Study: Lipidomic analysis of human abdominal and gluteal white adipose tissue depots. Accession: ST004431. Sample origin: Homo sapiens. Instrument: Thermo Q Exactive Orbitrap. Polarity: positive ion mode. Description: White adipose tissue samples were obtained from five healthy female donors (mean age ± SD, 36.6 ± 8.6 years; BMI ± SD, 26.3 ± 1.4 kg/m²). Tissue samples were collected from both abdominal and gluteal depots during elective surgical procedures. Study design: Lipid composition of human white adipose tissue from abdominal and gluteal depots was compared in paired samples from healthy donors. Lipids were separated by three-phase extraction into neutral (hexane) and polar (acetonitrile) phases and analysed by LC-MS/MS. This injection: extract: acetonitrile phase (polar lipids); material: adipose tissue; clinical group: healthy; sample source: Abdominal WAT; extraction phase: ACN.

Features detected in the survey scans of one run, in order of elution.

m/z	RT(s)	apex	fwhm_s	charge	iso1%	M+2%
802.5373	539	4.9e5	13	1	54	-
804.5523	539	3.8e5	21	1	51	-
677.5608	539	3.4e5	13	1	39	-
628.5527	539	1.4e5	395	-	-	-
770.8526	539	6.1e4	120	-	-	-
651.8679	541	7.5e4	224	-	-	-
803.5990	541	5.7e4	34	-	-	-
424.2033	541	5.7e4	27	-	-	-
782.4925	541	5.5e4	13	-	-	-
719.8558	541	5.5e4	61	-	-	-
284.9106	541	4.5e4	24	-	-	-
342.8693	541	4.4e4	19	-	-	-
692.5242	544	2.8e5	16	1	38	-
521.6584	544	6.9e4	48	-	-	-
738.5449	544	5.6e4	11	-	-	-
362.8664	544	4.6e4	32	-	-	-
711.5423	547	3.7e5	16	1	40	-
634.8775	547	1.4e5	243	-	-	-
302.1450	547	1.2e5	166	-	-	-
702.8651	547	9.0e4	234	-	-	-
721.5866	547	8.9e4	11	-	-	-
513.4202	547	5.8e4	181	-	-	-
452.2348	547	5.3e4	115	-	-	-
296.2308	547	5.0e4	24	-	-	-
709.8263	547	5.0e4	45	-	-	-
795.5739	549	1.4e5	35	-	-	-
479.2628	549	5.9e4	112	-	-	-
629.5561	549	5.6e4	117	-	-	-
340.9323	549	5.1e4	40	-	-	-
358.1513	549	4.5e4	29	-	-	-
301.9009	549	4.3e4	24	-	-	-
779.5401	552	2.3e5	27	-	-	-
764.5255	552	1.4e5	22	-	-	-
337.2741	552	6.6e4	11	-	-	-
385.1547	552	5.8e4	104	-	-	-
370.2956	552	5.6e4	24	-	-	-
272.2225	552	4.7e4	24	-	-	-
738.5087	555	4.2e5	13	-	-	-
880.5926	555	3.9e5	13	-	-	-
603.5357	555	1.5e5	11	-	-	-
858.5270	557	3.0e5	11	1	60	-
715.5762	557	1.3e5	19	-	-	-
363.3112	557	5.6e4	160	-	-	-
631.4925	560	2.3e5	14	-	-	-
719.5714	560	1.9e5	14	-	-	-
822.6029	560	1.4e5	16	-	-	-
714.5433	560	1.3e5	38	-	-	-
682.5997	560	7.7e4	235	-	-	-
268.2124	560	7.6e4	366	-	-	-
279.1807	560	6.8e4	246	-	-	-
362.2908	560	6.2e4	182	-	-	-
315.2538	560	5.4e4	203	-	-	-
999.5173	563	5.0e5	8	1	55	-
778.5371	563	4.4e5	24	-	-	-
766.5358	563	3.8e5	11	-	-	-
854.5707	563	3.0e5	14	1	45	-
794.5708	563	2.0e5	27	-	-	-
740.5234	563	1.6e5	22	-	-	-
989.4881	563	1.6e5	11	-	-	-
626.5369	563	1.6e5	22	-	-	-
654.5682	563	1.2e5	19	-	-	-
950.8030	563	1.1e5	11	-	-	-
389.5891	563	9.4e4	358	-	-	-
449.3612	563	8.6e4	16	-	-	-
610.5778	563	7.7e4	11	-	-	-
300.2176	563	7.4e4	211	-	-	-
260.1577	563	6.2e4	32	-	-	-
261.0929	563	6.1e4	91	-	-	-
935.7388	563	6.1e4	16	-	-	-
494.3540	563	5.8e4	25	-	-	-
376.2705	563	5.6e4	126	-	-	-
453.3991	563	5.3e4	69	-	-	-
252.9977	563	4.9e4	41	-	-	-
558.4737	565	4.1e5	14	-	-	-
640.5885	565	4.1e5	14	1	44	-
383.3160	565	2.7e5	14	-	-	-
714.5081	565	1.6e5	19	-	-	-
372.1368	565	1.1e5	374	-	-	-
802.5918	565	9.8e4	14	-	-	-
752.6048	565	9.6e4	16	-	-	-
432.2816	565	8.7e4	466	-	-	-
257.1000	565	7.3e4	137	-	-	-
586.5420	565	7.2e4	166	-	-	-
312.2537	565	7.1e4	369	-	-	-
656.5839	565	7.0e4	227	-	-	-
644.4945	565	6.7e4	185	-	-	-
265.2168	565	6.7e4	227	-	-	-
509.3252	565	6.2e4	16	-	-	-
526.8652	565	5.4e4	41	-	-	-
615.4885	565	5.1e4	35	-	-	-
592.4584	568	3.4e5	11	-	-	-
585.3565	568	2.5e5	8	-	-	-
796.6307	568	1.7e5	19	1	60	-
577.5202	568	1.5e5	19	-	-	-
433.3678	568	9.6e4	14	-	-	-
601.4418	568	6.8e4	57	-	-	-
784.5118	571	4.7e5	14	1	50	-
806.4933	571	2.7e5	14	1	49	-
828.4751	571	1.5e5	11	-	-	-
411.1728	571	7.0e4	126	-	-	-
